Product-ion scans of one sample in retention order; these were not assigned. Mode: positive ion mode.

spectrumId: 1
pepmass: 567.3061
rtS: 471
523.264 = 1000
294.933 = 600
318.229 = 489
450.254 = 474
565.379 = 474
150.084 = 437
501.235 = 400
553.008 = 392
202.041 = 385
364.936 = 378
476.219 = 370
487.150 = 370
435.211 = 363
480.213 = 363
END

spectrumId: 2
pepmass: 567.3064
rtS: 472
523.266 = 1000
495.270 = 916
362.926 = 855
564.362 = 786
421.205 = 740
549.251 = 725
465.220 = 641
524.263 = 526
565.357 = 504
539.266 = 488
436.219 = 473
453.709 = 473
521.252 = 466
133.085 = 420
END

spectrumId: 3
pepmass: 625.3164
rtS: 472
623.282 = 1000
561.244 = 659
562.254 = 313
494.263 = 229
476.223 = 195
465.240 = 187
565.235 = 183
503.235 = 173
623.392 = 159
591.277 = 151
352.895 = 145
421.241 = 134
420.237 = 133
451.233 = 133
END

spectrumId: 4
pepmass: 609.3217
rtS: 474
476.220 = 1000
521.247 = 860
550.259 = 767
607.379 = 692
551.260 = 587
591.260 = 477
577.237 = 465
413.371 = 442
559.237 = 419
503.247 = 407
560.234 = 384
563.266 = 384
504.253 = 360
531.235 = 360
END

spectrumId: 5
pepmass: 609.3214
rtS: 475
550.254 = 1000
591.260 = 874
559.233 = 851
532.236 = 673
477.227 = 654
531.238 = 654
475.209 = 582
476.217 = 573
521.255 = 493
478.229 = 470
593.261 = 453
533.252 = 447
515.243 = 433
551.260 = 419
END

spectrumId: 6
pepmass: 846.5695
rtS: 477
662.374 = 1000
747.425 = 792
722.371 = 685
663.369 = 566
729.424 = 560
722.380 = 528
711.407 = 352
226.955 = 340
286.102 = 340
524.464 = 340
764.065 = 340
701.458 = 327
807.992 = 327
502.313 = 321
END

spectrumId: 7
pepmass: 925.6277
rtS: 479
922.011 = 1000
923.012 = 434
924.011 = 114
677.973 = 72
789.991 = 64
453.950 = 56
791.013 = 41
454.927 = 27
433.945 = 24
362.920 = 21
678.963 = 21
456.136 = 21
337.332 = 20
END

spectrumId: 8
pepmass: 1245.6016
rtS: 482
623.246 = 1000
624.251 = 698
625.253 = 225
208.877 = 125
167.078 = 123
430.938 = 109
428.211 = 97
623.464 = 95
325.256 = 91
943.518 = 87
278.191 = 85
435.868 = 81
557.408 = 81
226.946 = 79
END

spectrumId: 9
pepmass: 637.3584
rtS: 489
561.249 = 1000
562.252 = 389
563.261 = 209
517.259 = 86
564.264 = 67
533.251 = 67
547.271 = 55
573.248 = 43
546.266 = 36
534.252 = 33
518.261 = 32
548.270 = 30
487.248 = 30
505.255 = 30
END

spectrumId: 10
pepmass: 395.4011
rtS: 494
393.210 = 1000
133.101 = 977
157.102 = 717
159.115 = 590
131.087 = 497
121.097 = 486
119.080 = 457
161.130 = 451
301.284 = 428
334.686 = 341
165.167 = 330
161.168 = 318
215.103 = 318
111.114 = 307
END

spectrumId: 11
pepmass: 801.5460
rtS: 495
757.445 = 1000
415.151 = 922
491.252 = 824
755.439 = 814
591.314 = 804
692.395 = 765
497.227 = 755
385.180 = 745
563.277 = 725
620.353 = 686
674.392 = 638
633.346 = 598
619.347 = 549
203.050 = 539
END

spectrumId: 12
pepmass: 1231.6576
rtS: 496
609.270 = 1000
623.283 = 895
624.288 = 330
611.275 = 209
625.290 = 205
610.274 = 128
605.273 = 73
251.129 = 70
608.222 = 65
957.356 = 65
591.253 = 64
131.086 = 60
623.646 = 60
631.175 = 60
END

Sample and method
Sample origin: Cyanobacteria
MS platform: maXis
Preparation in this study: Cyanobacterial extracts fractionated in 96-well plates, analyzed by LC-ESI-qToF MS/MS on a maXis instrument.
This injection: method: LC-ESI-qToF MS/MS, maXis
Study: Cyanobacteria
